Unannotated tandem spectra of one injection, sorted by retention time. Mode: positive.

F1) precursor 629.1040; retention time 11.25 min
313.2741		12.1
314.2833		7.6
321.2474		9.9
353.2783		11.2
355.2883		16.6
409.2863		11.5
613.0721		9.2
629.1032		100.0

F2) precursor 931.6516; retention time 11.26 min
87.0472		4.7
175.1407		3.1
200.1236		2.6
233.1788		2.7
417.2554		4.5
418.2585		2.6
475.2971		3.8
533.3381		2.6
563.3873		2.6
591.3810		7.7
649.4244		6.3
679.4681		3.8
707.4664		6.4
765.5089		5.1
766.5090		3.0
823.5480		5.5
824.5602		2.9
928.1630		3.2
928.6633		4.4
929.1813		2.7
929.6191		4.7
931.6427		100.0

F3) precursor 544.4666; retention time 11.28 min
81.0713		5.4
83.0883		7.7
95.0868		8.6
99.0823		13.6
127.1158		9.9
155.1462		25.8
211.2095		16.8
239.2438		8.1
271.1938		42.7
293.1763		5.8
299.2262		100.0
300.2271		12.6
321.2101		6.3
327.2579		12.6
355.2872		49.9
356.2943		7.0
377.2693		7.2
383.3246		19.3
411.3525		19.2
439.3860		89.0
440.3881		9.2
461.3658		9.0

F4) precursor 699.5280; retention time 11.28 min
293.2164		9.7
317.2125		3.7
407.3193		5.0
419.2898		3.8
611.4821		6.0
612.4758		5.2
697.4157		4.1
697.5203		3.8
699.5256		100.0

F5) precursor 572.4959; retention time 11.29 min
95.0883		17.5
99.0847		28.1
155.1468		12.0
265.2558		16.7
271.1933		72.8
293.1801		16.2
299.2249		14.7
383.3185		15.5
409.3370		23.5
437.3677		100.0
438.3811		19.3
459.3525		32.8
553.5115		12.2

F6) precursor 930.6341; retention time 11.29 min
99.0842		2.5
157.1264		2.8
184.0739		2.7
200.1289		4.6
203.1310		2.5
417.2381		4.6
533.3412		4.2
534.3428		2.6
591.3782		4.9
649.3710		2.6
649.4257		3.8
707.4659		4.4
765.5059		3.5
823.5529		3.2
881.6000		3.3
928.1379		3.4
928.6583		6.0
930.6313		100.0

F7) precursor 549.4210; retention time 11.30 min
127.1148		6.6
155.1463		2.6
211.2078		1.6
239.2396		2.1
271.1945		15.2
272.1985		3.0
293.1763		6.9
294.1855		1.3
299.2262		7.6
321.2078		2.5
327.2592		1.6
355.2911		5.1
377.2706		1.4
383.3226		8.3
384.3251		2.6
405.3048		3.4
439.3855		20.0
440.3847		5.6
441.3884		1.7
461.3686		7.4
462.3680		2.1
549.4208		100.0

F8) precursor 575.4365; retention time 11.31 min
99.0838		2.0
127.1136		5.2
135.1194		3.2
137.1347		2.0
271.1932		19.6
272.1980		5.3
293.1785		8.8
299.2306		2.0
321.2037		2.8
325.2416		2.9
381.3045		1.8
383.3199		1.8
409.3371		6.5
431.3202		2.8
437.3730		8.7
438.3726		3.6
439.3936		1.8
459.3484		4.3
465.3980		12.7
466.4039		4.4
487.3845		6.9
575.4368		100.0

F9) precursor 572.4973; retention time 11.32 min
99.0822		8.1
121.1038		6.1
127.1133		23.0
149.1348		7.3
151.1531		5.8
155.1461		5.0
265.2584		10.8
271.1946		100.0
272.1972		11.2
293.1776		18.1
299.2278		12.2
327.2577		7.2
353.2788		5.0
409.3371		45.8
410.3403		10.7
431.3206		7.3
437.3679		18.9
438.3743		7.4
459.3556		5.7
465.4016		68.8
466.4032		15.6
487.3802		21.9

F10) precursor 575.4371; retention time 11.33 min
95.0859		1.6
109.1029		1.1
127.1149		7.0
135.1190		1.2
265.2553		2.3
271.1944		17.5
272.1969		4.8
293.1766		7.4
327.2541		1.1
409.3387		7.8
410.3428		3.4
411.3431		1.1
431.3199		5.1
432.3265		2.0
437.3582		1.6
459.3537		1.3
465.3992		14.7
466.4010		4.4
467.4085		1.7
487.3845		5.5
488.3909		2.2
575.4358		100.0

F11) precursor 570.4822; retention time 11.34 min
95.0875		5.0
127.1141		20.5
145.0885		5.0
265.2613		8.3
271.1933		100.0
272.1983		18.3
293.1780		7.3
409.3369		37.8
410.3379		6.2
431.3374		4.9
437.3698		8.6
465.4030		55.7
466.3989		14.9

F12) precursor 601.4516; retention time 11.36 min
155.1443		3.1
299.2242		10.7
321.2149		3.7
407.3181		3.4
408.3195		3.2
430.3103		2.7
491.4134		5.9
492.4117		3.0
513.3977		6.4
599.4367		3.7
601.4517		100.0

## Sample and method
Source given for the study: food metagenome
Acquired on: maXis
Extract: ethanol
Material: food and beverage
Method: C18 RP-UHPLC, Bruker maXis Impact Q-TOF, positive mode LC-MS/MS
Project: Global Foodomics dataset 3500
Keywords: food
